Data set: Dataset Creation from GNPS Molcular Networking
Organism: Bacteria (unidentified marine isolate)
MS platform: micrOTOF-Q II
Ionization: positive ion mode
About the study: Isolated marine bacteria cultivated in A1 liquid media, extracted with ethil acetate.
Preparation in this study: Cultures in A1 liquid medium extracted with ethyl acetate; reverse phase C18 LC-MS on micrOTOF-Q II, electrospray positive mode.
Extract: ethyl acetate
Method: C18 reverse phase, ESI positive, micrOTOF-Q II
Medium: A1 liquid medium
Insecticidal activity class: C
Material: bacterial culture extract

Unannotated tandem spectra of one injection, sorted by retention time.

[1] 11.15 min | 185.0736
Peak m/z	rel_int %
185.071	10
169.083	6
157.079	9
140.051	51
132.054	7
131.061	6
130.155	6
130.062	12
126.034	6
118.053	6
115.051	31
114.034	47
113.039	100
112.906	8
103.054	29
102.046	6
98.986	6
97.008	9

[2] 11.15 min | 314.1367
Peak m/z	rel_int %
297.142	18
295.124	10
267.186	9
265.102	8
261.102	8
253.078	9
177.068	9
145.028	15
121.069	20
118.056	10
117.032	79
113.041	9
107.040	9
103.054	100
96.044	25
93.068	13
91.048	36
89.038	14

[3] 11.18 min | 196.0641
Peak m/z	rel_int %
153.006	14
152.016	32
148.062	35
135.015	25
134.006	64
125.037	14
123.010	53
122.086	17
122.005	14
121.053	71
109.998	13
109.016	22
108.066	19
108.001	36
102.044	12
97.005	73
96.001	100
94.986	38

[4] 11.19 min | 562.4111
Peak m/z	rel_int %
562.408	100
560.392	46
560.166	1
545.172	1
501.374	1
500.375	1
470.359	1
441.365	1
440.363	1
400.346	1
399.338	2
398.339	3
383.356	2
382.342	2
380.336	1
304.101	1
273.105	3
98.094	11

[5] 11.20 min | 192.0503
Peak m/z	rel_int %
174.033	44
172.035	14
146.005	17
135.040	17
131.094	12
130.063	44
129.057	20
125.935	16
118.040	28
116.048	39
115.041	17
108.052	17
107.049	88
105.059	13
104.052	17
103.051	100
102.047	34
89.034	15

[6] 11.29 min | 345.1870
Peak m/z	rel_int %
345.190	100
343.150	62
326.142	8
325.128	17
299.976	7
294.108	6
285.176	6
280.087	6
269.092	8
265.109	7
263.128	9
261.107	6
255.137	7
252.079	6
131.056	7
130.062	7
115.053	6
103.054	10

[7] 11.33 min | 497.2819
Peak m/z	rel_int %
497.278	100
495.256	4
495.150	4
494.264	2
385.221	6
380.169	3
369.191	2
362.123	2
356.164	2
348.171	3
331.212	15
316.195	3
302.176	3
301.166	8
300.165	5
118.070	3
113.068	2
93.044	2

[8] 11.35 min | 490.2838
Peak m/z	rel_int %
490.280	100
488.213	12
469.132	6
460.229	5
432.139	4
430.227	6
402.181	13
363.257	5
363.144	4
357.087	5
343.180	7
312.125	9
289.123	5
273.131	9
262.168	6
261.145	7
258.107	5
120.086	10

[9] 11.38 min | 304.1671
Peak m/z	rel_int %
302.109	63
290.133	37
289.098	28
288.088	100
287.085	35
286.128	30
285.108	18
275.106	20
273.134	21
271.086	44
262.143	19
260.085	20
259.083	53
180.084	20
171.105	20
129.050	21
117.070	20
95.015	29

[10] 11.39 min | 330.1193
Peak m/z	rel_int %
314.143	24
303.179	26
301.162	29
298.143	27
285.128	39
279.205	25
275.206	27
273.168	28
271.107	81
270.103	100
269.100	40
257.099	44
256.084	36
151.091	56
123.091	24
110.055	23
107.096	33
98.092	23

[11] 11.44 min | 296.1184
Peak m/z	rel_int %
296.114	42
280.116	21
278.107	100
277.188	14
267.184	15
263.074	12
261.097	18
259.102	12
212.064	35
159.069	12
143.072	15
140.047	14
124.023	19
122.031	21
119.055	12
108.036	12
106.054	12
105.076	17

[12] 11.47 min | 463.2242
Peak m/z	rel_int %
461.331	24
461.206	14
447.193	27
446.186	100
444.303	5
421.205	6
404.184	6
403.192	31
402.160	8
376.203	13
375.197	59
359.207	5
318.132	5
312.147	4
287.136	6
286.149	7
275.121	5
259.147	16
